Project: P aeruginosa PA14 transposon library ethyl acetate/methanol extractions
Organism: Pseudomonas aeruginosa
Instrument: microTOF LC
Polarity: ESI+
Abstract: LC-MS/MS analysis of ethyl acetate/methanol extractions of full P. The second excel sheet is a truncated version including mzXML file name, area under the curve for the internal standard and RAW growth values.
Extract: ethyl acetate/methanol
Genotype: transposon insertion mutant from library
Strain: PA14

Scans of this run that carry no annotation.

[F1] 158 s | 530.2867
70.061 (32), 110.072 (34), 120.079 (78), 127.086 (156), 155.080 (327), 156.081 (29), 183.150 (43), 189.131 (37), 201.124 (36), 217.129 (171), 229.155 (999), 230.158 (133), 233.083 (30), 240.170 (35), 245.129 (128), 252.122 (34), 269.132 (30), 284.147 (100), 286.178 (270), 302.147 (94), 313.755 (32), 337.199 (38), 365.218 (62), 371.199 (48), 383.227 (293), 384.222 (64), 393.211 (69), 530.284 (35)

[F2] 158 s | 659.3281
70.061 (62), 120.080 (118), 141.103 (79), 169.096 (330), 183.114 (34), 199.107 (166), 200.109 (28), 217.135 (70), 227.103 (251), 228.099 (50), 229.118 (205), 230.123 (30), 245.127 (73), 247.130 (111), 270.158 (24), 298.157 (52), 316.167 (83), 326.174 (79), 344.180 (999), 345.183 (227), 374.177 (55), 413.222 (23), 491.246 (123), 492.254 (62), 542.258 (27), 613.318 (20)

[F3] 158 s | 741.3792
120.079 (78), 155.078 (296), 183.149 (601), 211.142 (139), 217.137 (281), 230.113 (999), 231.112 (119), 240.172 (94), 245.125 (319), 246.133 (72), 250.155 (71), 252.132 (141), 268.174 (81), 284.142 (85), 302.146 (101), 337.223 (262), 338.226 (85), 365.215 (621), 366.222 (76), 371.213 (95), 440.242 (135), 484.290 (520), 485.291 (206), 497.267 (93), 512.285 (651), 513.290 (188), 594.319 (155), 595.328 (77)

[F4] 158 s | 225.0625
129.043 (48), 149.108 (43), 151.123 (40), 152.050 (121), 153.044 (64), 154.044 (51), 170.032 (57), 176.975 (39), 179.059 (999), 180.065 (134), 181.066 (39), 184.966 (33), 197.073 (67), 206.210 (39), 207.054 (262), 208.063 (67), 209.087 (39), 212.073 (48), 216.074 (42), 225.065 (70)

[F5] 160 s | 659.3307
70.062 (79), 120.081 (105), 121.083 (23), 141.102 (208), 169.095 (389), 170.100 (51), 183.115 (25), 199.109 (177), 200.110 (28), 217.133 (97), 227.103 (348), 228.105 (38), 229.119 (179), 245.126 (98), 247.129 (91), 298.153 (91), 316.166 (94), 317.169 (27), 326.172 (53), 344.182 (999), 345.185 (198), 374.171 (31), 413.214 (38), 491.251 (109), 492.255 (36), 542.262 (26), 588.308 (28), 659.338 (68)

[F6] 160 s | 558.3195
70.062 (34), 171.147 (73), 195.111 (38), 263.141 (820), 264.141 (110), 360.193 (999), 361.194 (133)

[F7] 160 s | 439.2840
70.062 (83), 86.094 (114), 98.063 (53), 116.069 (88), 120.072 (29), 129.101 (33), 155.154 (34), 181.129 (29), 183.147 (999), 184.156 (146), 211.144 (789), 213.145 (32), 218.056 (28), 226.138 (38), 229.155 (345), 230.152 (30), 258.108 (35), 259.120 (33), 276.133 (32), 291.200 (30), 324.234 (40), 325.733 (31), 326.210 (408), 327.213 (59), 329.132 (37), 387.662 (37), 389.220 (54), 394.203 (37)

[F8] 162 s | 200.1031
93.053 (34), 105.043 (50), 116.051 (101), 130.062 (51), 144.046 (48), 146.057 (32), 154.043 (48), 155.067 (53), 156.089 (54), 156.969 (48), 158.063 (67), 159.069 (259), 162.065 (45), 168.081 (144), 170.054 (43), 172.072 (267), 173.079 (38), 183.072 (155), 183.974 (34), 184.075 (999), 184.942 (53), 185.083 (432), 186.086 (43), 198.073 (42), 200.106 (904)

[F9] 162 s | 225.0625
104.958 (44), 116.979 (24), 120.047 (52), 130.038 (63), 152.049 (50), 153.045 (48), 167.012 (27), 170.065 (53), 171.081 (34), 171.907 (28), 178.033 (34), 179.060 (999), 180.065 (71), 180.135 (21), 181.069 (96), 195.079 (28), 197.069 (136), 207.054 (397), 208.058 (130), 209.067 (52)

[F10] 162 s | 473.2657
70.063 (122), 120.081 (74), 122.017 (38), 153.104 (33), 156.081 (35), 184.083 (36), 184.147 (30), 193.099 (37), 211.143 (59), 217.133 (212), 218.140 (47), 223.149 (42), 229.156 (999), 230.159 (68), 245.125 (137), 247.054 (64), 263.135 (69), 264.061 (35), 285.097 (32), 313.067 (37), 358.235 (41), 371.678 (39), 376.220 (89), 392.193 (30), 400.211 (32), 425.976 (32), 452.531 (33), 470.330 (38)

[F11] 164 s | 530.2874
70.063 (79), 120.080 (146), 127.085 (216), 155.080 (251), 156.082 (24), 183.145 (33), 217.132 (76), 229.154 (999), 230.156 (113), 231.159 (22), 240.171 (23), 245.130 (72), 252.132 (23), 268.161 (24), 270.148 (29), 274.151 (31), 284.138 (46), 286.178 (154), 287.182 (31), 302.150 (67), 337.216 (31), 376.224 (25), 383.228 (199), 393.214 (68), 399.202 (29), 530.295 (45)

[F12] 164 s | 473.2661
70.063 (87), 120.082 (91), 166.049 (25), 175.123 (23), 183.152 (32), 200.132 (25), 215.138 (28), 217.132 (450), 218.141 (22), 229.153 (999), 230.156 (155), 231.144 (39), 245.126 (111), 247.044 (81), 248.049 (37), 249.135 (21), 251.030 (21), 263.143 (33), 264.134 (25), 345.667 (26), 361.225 (20), 376.215 (69), 377.235 (28), 392.167 (22), 394.177 (23), 450.202 (25)

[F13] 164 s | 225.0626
116.972 (51), 126.966 (42), 127.067 (32), 129.051 (42), 129.101 (38), 150.036 (31), 152.048 (34), 153.037 (48), 171.052 (75), 179.059 (999), 180.066 (185), 183.081 (31), 184.074 (39), 184.996 (32), 188.975 (25), 195.097 (37), 197.072 (125), 199.088 (27), 207.055 (503), 208.051 (86), 209.131 (33)

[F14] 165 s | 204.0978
92.071 (43), 144.077 (74), 146.065 (59), 157.041 (70), 158.062 (115), 159.068 (999), 160.072 (102), 172.073 (111), 174.979 (41), 186.095 (54), 194.083 (76), 202.122 (839)

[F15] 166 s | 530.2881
70.060 (36), 120.081 (77), 127.086 (180), 155.081 (304), 183.147 (29), 217.131 (81), 229.154 (999), 230.157 (146), 245.127 (53), 256.148 (48), 284.139 (63), 286.179 (43), 302.152 (56), 376.224 (24), 383.229 (29), 399.199 (22)

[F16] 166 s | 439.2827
70.062 (80), 86.099 (158), 98.056 (62), 116.071 (42), 126.054 (87), 130.088 (44), 136.059 (38), 183.149 (379), 184.151 (38), 196.104 (52), 197.150 (45), 211.145 (268), 221.069 (38), 229.153 (999), 230.152 (90), 234.126 (52), 256.044 (52), 257.126 (48), 263.099 (57), 289.994 (38), 326.207 (501), 327.216 (73), 352.097 (41), 372.182 (38), 390.176 (44), 397.170 (38), 421.280 (45), 422.170 (45)

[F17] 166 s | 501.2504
70.063 (132), 116.067 (83), 136.073 (232), 155.080 (235), 183.082 (90), 183.146 (231), 184.080 (80), 213.085 (231), 217.133 (192), 229.097 (105), 230.112 (999), 231.117 (121), 232.118 (81), 233.123 (190), 240.172 (88), 245.133 (109), 252.135 (303), 253.143 (88), 261.125 (309), 290.146 (99), 301.197 (119), 302.146 (80), 329.197 (76), 337.218 (222), 362.189 (80), 387.194 (72), 399.210 (123), 415.192 (74)

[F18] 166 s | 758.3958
70.064 (51), 120.081 (47), 171.123 (44), 172.116 (36), 199.109 (256), 217.133 (308), 218.135 (46), 227.105 (312), 228.106 (87), 229.119 (158), 245.128 (207), 246.123 (54), 247.127 (62), 263.151 (31), 268.166 (207), 314.162 (30), 326.162 (78), 328.120 (30), 342.178 (33), 344.183 (999), 345.184 (299), 346.182 (61), 360.180 (53), 396.218 (31), 415.236 (53), 491.242 (88), 588.310 (223), 589.296 (35)

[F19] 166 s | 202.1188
92.059 (63), 120.043 (67), 130.067 (93), 131.086 (39), 154.124 (39), 158.057 (35), 159.068 (999), 160.072 (284), 162.057 (37), 172.083 (49), 184.076 (51), 202.120 (463)

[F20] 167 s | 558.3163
129.102 (76), 169.127 (73), 171.144 (73), 173.071 (87), 184.092 (113), 199.145 (87), 200.060 (71), 200.142 (87), 229.148 (150), 230.115 (71), 233.117 (76), 237.091 (110), 242.132 (71), 245.127 (163), 263.141 (999), 264.137 (228), 273.139 (71), 302.146 (79), 349.089 (102), 360.192 (994), 361.212 (121), 365.121 (73), 392.181 (76), 454.663 (79), 488.304 (76), 493.671 (92), 497.232 (81), 532.238 (97)

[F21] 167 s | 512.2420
133.057 (150), 136.077 (790), 150.075 (132), 155.050 (260), 163.024 (135), 188.074 (194), 211.137 (168), 213.086 (135), 217.135 (999), 226.106 (135), 230.119 (340), 233.128 (457), 245.124 (154), 261.123 (161), 275.134 (128), 315.135 (146), 337.234 (161), 359.205 (183), 364.171 (139), 366.218 (139), 394.709 (187), 399.209 (139), 402.191 (135), 430.237 (209), 463.217 (165), 502.270 (271), 506.267 (143), 507.286 (150)

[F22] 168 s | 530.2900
70.064 (37), 120.080 (33), 127.087 (178), 155.081 (271), 156.085 (27), 217.134 (29), 229.157 (999), 230.158 (108), 274.152 (24), 284.139 (67), 302.150 (29)

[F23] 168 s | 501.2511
70.062 (374), 120.081 (89), 126.049 (91), 136.076 (203), 155.083 (780), 156.089 (93), 183.147 (360), 184.073 (290), 184.150 (100), 213.086 (455), 217.131 (297), 229.098 (261), 230.115 (999), 233.128 (285), 240.174 (180), 245.131 (303), 252.133 (185), 261.127 (261), 268.159 (93), 269.164 (136), 301.187 (157), 302.143 (87), 318.145 (98), 337.224 (324), 365.223 (147), 399.209 (115), 415.201 (105), 476.252 (121)

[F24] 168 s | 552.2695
70.067 (72), 149.070 (53), 183.148 (160), 195.074 (106), 200.151 (68), 211.145 (237), 212.092 (84), 217.087 (72), 229.155 (307), 230.156 (139), 252.147 (86), 285.119 (72), 301.194 (66), 314.174 (55), 324.130 (68), 326.210 (119), 331.160 (55), 340.097 (59), 342.142 (141), 374.140 (72), 395.216 (63), 402.114 (65), 430.171 (55), 438.204 (80), 439.194 (366), 440.197 (147), 511.720 (104), 552.277 (999)

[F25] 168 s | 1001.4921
155.083 (91), 183.142 (107), 184.153 (109), 229.153 (126), 230.116 (897), 233.129 (217), 245.131 (251), 252.133 (454), 253.136 (150), 261.126 (346), 337.222 (999), 338.233 (144), 363.163 (174), 365.217 (594), 366.220 (146), 367.212 (109), 390.175 (116), 408.182 (132), 440.257 (99), 484.293 (219), 485.290 (91), 530.289 (115), 577.303 (93), 594.324 (575), 595.341 (249), 772.398 (229), 839.474 (91), 1001.505 (300)

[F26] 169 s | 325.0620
86.092 (73), 98.056 (77), 102.053 (93), 116.071 (58), 127.039 (95), 128.054 (162), 137.005 (53), 146.024 (374), 148.021 (166), 156.045 (55), 163.018 (106), 165.024 (64), 172.045 (332), 173.041 (153), 180.049 (91), 190.031 (999), 190.108 (53), 191.038 (177), 199.142 (53), 206.064 (104), 210.036 (77), 213.123 (58), 221.116 (75), 240.113 (77), 249.095 (66), 270.166 (60), 278.155 (60), 281.076 (75)

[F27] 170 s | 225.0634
113.035 (34), 117.981 (28), 127.974 (40), 130.034 (43), 148.953 (35), 152.048 (166), 152.963 (28), 153.045 (36), 170.049 (65), 171.048 (26), 172.083 (38), 174.988 (33), 179.060 (999), 180.063 (257), 181.060 (25), 182.065 (36), 184.066 (26), 184.984 (30), 195.043 (25), 196.086 (41), 197.073 (60), 198.073 (40), 207.056 (476), 208.054 (93), 209.067 (31), 225.060 (158)

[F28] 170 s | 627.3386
145.919 (115), 155.084 (449), 187.105 (119), 201.099 (100), 203.138 (111), 217.123 (241), 218.131 (316), 229.155 (999), 240.173 (193), 245.128 (200), 269.140 (123), 326.126 (104), 337.228 (134), 378.195 (100), 381.699 (115), 383.228 (810), 384.229 (297), 385.219 (111), 386.659 (108), 449.216 (115), 475.723 (145), 505.697 (111), 508.151 (123), 530.281 (189), 539.202 (119), 545.704 (130), 571.799 (119), 592.266 (108)

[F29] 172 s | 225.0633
102.040 (20), 125.035 (33), 130.045 (20), 151.037 (25), 152.047 (101), 156.069 (23), 170.061 (30), 171.056 (50), 178.028 (30), 179.061 (999), 180.063 (219), 181.080 (50), 197.073 (66), 207.054 (448), 208.062 (121), 225.066 (137)

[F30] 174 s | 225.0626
71.947 (27), 102.027 (28), 120.039 (41), 129.044 (37), 130.045 (21), 152.052 (65), 153.041 (63), 154.060 (32), 159.061 (33), 166.962 (29), 170.061 (35), 171.058 (33), 178.025 (25), 179.060 (999), 180.063 (305), 181.071 (66), 197.067 (40), 206.156 (34), 207.056 (508), 208.059 (162), 209.062 (26)
